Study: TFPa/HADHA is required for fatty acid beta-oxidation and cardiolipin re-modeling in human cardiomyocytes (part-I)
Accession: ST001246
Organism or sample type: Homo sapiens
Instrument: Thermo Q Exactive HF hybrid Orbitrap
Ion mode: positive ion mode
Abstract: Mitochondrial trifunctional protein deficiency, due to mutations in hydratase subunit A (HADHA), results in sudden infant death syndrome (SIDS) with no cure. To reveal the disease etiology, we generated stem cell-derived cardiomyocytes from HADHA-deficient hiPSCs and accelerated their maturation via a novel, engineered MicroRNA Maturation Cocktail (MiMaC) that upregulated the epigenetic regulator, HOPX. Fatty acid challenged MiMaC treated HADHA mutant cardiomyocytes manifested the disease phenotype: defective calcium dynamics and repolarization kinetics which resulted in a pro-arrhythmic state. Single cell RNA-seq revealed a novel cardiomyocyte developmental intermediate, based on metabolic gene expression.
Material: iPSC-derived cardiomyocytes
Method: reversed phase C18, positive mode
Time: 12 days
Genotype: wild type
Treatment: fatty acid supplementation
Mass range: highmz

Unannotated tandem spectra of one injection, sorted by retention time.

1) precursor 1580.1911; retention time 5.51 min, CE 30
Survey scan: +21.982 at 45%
86.096[12]|125.000[6]|146.982[3]|184.073[100]|185.077[7]|605.551[4]|606.555[3]|786.599[8]|787.603[8]|794.610[3]|795.612[3]|808.581[3]

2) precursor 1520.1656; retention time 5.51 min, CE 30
86.096[9]|125.000[5]|184.073[100]|185.077[7]|760.585[12]|761.588[10]|787.600[2]

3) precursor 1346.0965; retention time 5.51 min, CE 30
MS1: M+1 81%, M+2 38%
86.096[15]|146.982[66]|173.792[10]|304.195[34]|309.879[9]|604.792[11]|625.514[44]|712.538[11]|749.503[21]|796.521[10]|808.585[100]|1144.683[11]

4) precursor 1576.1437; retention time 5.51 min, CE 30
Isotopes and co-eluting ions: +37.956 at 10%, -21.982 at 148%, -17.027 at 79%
86.096[15]|125.000[5]|146.982[14]|184.073[100]|185.077[13]|186.078[7]|304.220[6]|599.501[2]|625.516[6]|749.510[3]|782.569[13]|786.601[14]|787.594[4]|788.604[5]|789.605[2]|808.586[10]

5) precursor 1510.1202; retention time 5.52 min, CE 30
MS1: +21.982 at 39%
86.096[9]|124.999[2]|145.092[2]|146.982[4]|184.073[100]|188.661[2]|304.206[11]|401.597[2]|700.987[3]|724.302[3]|760.583[19]|782.565[9]|786.608[3]

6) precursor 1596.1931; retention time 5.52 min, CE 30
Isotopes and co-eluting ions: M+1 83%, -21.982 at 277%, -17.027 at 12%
86.096[18]|125.000[6]|146.982[10]|184.073[100]|304.210[5]|786.598[9]|808.579[4]|809.583[6]|810.594[14]|1596.193[7]

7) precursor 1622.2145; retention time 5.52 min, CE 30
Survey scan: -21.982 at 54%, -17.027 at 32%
86.097[18]|125.000[6]|146.982[7]|184.073[100]|304.201[9]|712.850[6]|786.592[3]|808.584[2]|836.612[7]

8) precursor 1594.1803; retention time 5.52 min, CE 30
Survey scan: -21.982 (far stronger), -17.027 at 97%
71.073[3]|81.070[4]|83.086[3]|86.097[45]|95.086[6]|109.101[3]|146.982[89]|184.074[21]|194.512[3]|304.191[5]|304.228[5]|603.531[16]|625.515[55]|626.081[3]|749.509[36]|782.560[5]|808.582[100]|832.170[3]

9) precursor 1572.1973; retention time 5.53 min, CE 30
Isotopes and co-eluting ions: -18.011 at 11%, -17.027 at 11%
86.096[13]|125.000[7]|184.073[100]|786.601[14]|1572.192[4]

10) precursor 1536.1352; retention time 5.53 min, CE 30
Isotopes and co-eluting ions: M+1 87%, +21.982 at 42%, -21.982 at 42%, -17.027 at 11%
86.097[14]|125.000[4]|146.982[9]|184.073[100]|304.193[3]|304.233[3]|625.513[6]|786.600[16]|808.584[10]|809.586[2]|810.583[4]

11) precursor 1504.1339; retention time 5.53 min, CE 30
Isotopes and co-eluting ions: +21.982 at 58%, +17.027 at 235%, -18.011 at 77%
86.096[8]|184.073[100]|304.196[4]|786.602[22]

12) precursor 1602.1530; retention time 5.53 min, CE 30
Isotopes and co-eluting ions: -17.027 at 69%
71.073[8]|86.096[50]|146.982[54]|178.466[8]|184.073[100]|304.195[23]|304.231[12]|463.221[9]|603.535[12]|625.515[43]|749.506[32]|757.504[12]|808.584[89]|816.585[9]|854.079[8]|1342.346[8]|1476.053[8]|1602.164[9]

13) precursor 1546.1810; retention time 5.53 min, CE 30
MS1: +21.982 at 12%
86.096[9]|125.000[5]|184.073[100]|760.585[11]|786.601[12]|1546.178[9]

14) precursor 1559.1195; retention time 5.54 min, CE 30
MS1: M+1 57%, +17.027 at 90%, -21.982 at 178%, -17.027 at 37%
86.096[73]|146.982[83]|160.913[10]|184.074[100]|300.829[10]|304.218[43]|578.517[12]|603.537[11]|604.539[12]|625.515[48]|626.514[17]|627.535[11]|710.483[11]|749.501[15]|750.499[11]|808.588[82]|809.591[63]|880.577[10]

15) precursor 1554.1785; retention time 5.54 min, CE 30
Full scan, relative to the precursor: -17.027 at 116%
86.097[10]|125.000[5]|146.982[3]|184.073[100]|304.213[4]|760.586[7]|786.602[7]|794.608[5]

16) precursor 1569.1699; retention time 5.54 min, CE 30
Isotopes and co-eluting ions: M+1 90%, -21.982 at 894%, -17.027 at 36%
86.097[54]|113.644[6]|126.451[6]|146.982[100]|184.074[79]|297.162[6]|304.216[33]|599.502[11]|600.502[9]|625.516[27]|626.523[12]|749.504[10]|750.513[10]|782.562[41]|783.568[36]|808.580[36]|809.585[40]|1569.154[25]

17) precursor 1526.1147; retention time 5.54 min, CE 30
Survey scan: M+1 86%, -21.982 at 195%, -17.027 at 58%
86.096[16]|89.839[2]|95.086[3]|146.982[40]|184.074[14]|304.223[6]|603.536[13]|625.516[30]|749.508[25]|808.411[3]|808.583[100]

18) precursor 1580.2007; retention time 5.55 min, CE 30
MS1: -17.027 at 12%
86.097[13]|125.000[5]|184.074[100]|786.601[10]|794.605[8]|1580.222[4]

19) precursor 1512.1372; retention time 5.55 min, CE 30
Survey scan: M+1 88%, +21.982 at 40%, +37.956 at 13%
86.097[10]|125.000[4]|184.073[100]|304.202[3]|577.517[4]|653.548[5]|786.601[18]

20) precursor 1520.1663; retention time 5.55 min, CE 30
86.097[9]|125.000[4]|184.073[100]|734.564[4]|760.589[13]|786.593[5]

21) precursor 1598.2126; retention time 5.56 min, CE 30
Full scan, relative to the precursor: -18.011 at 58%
86.096[11]|125.000[5]|146.982[3]|184.073[100]|786.601[10]|808.581[4]|812.616[9]|1598.218[6]

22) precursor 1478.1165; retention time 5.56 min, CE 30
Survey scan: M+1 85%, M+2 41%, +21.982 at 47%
86.097[7]|125.000[2]|184.074[100]|304.212[7]|760.588[23]

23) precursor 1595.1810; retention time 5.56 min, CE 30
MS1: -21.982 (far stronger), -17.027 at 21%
71.073[6]|86.096[41]|146.982[91]|184.074[35]|198.089[10]|304.195[18]|369.771[6]|603.534[11]|604.536[9]|625.516[37]|626.524[35]|712.290[8]|749.505[29]|750.509[7]|808.584[100]|809.586[89]|1021.160[6]|1282.029[6]

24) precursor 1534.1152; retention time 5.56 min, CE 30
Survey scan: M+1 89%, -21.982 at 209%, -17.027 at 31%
86.097[36]|146.982[64]|148.559[7]|184.073[72]|217.846[6]|220.186[6]|246.008[6]|264.185[6]|304.218[24]|338.186[6]|379.410[6]|577.519[34]|599.506[6]|603.533[12]|625.519[31]|749.505[24]|808.583[100]|816.575[21]

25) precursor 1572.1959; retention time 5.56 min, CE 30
86.096[12]|125.000[5]|184.073[100]|786.601[19]|1572.197[6]

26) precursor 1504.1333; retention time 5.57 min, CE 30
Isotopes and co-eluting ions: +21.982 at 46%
86.096[8]|125.000[4]|184.073[100]|718.575[4]|786.601[22]

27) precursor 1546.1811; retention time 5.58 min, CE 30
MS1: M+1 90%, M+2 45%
86.097[11]|125.000[5]|184.073[100]|304.217[3]|760.583[7]|786.599[9]|808.578[2]|1546.179[9]

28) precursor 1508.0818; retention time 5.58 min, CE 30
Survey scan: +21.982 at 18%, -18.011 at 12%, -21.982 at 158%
81.070[23]|83.086[13]|95.086[24]|120.966[96]|146.982[34]|164.008[93]|184.073[33]|304.205[31]|577.520[100]|578.523[93]|599.500[12]|600.508[14]|649.514[46]|650.518[57]|740.526[61]|741.525[43]|790.538[86]|791.540[96]

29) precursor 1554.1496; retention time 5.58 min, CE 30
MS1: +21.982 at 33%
86.097[8]|125.000[4]|184.073[100]|786.602[22]

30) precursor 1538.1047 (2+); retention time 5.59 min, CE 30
71.086[7]|81.070[8]|91.054[8]|95.085[11]|105.070[6]|119.086[8]|133.101[6]|184.074[53]|203.179[7]|304.201[7]|341.305[37]|342.308[22]|627.534[63]|628.538[100]|629.542[47]|769.558[11]|770.550[7]|786.592[6]
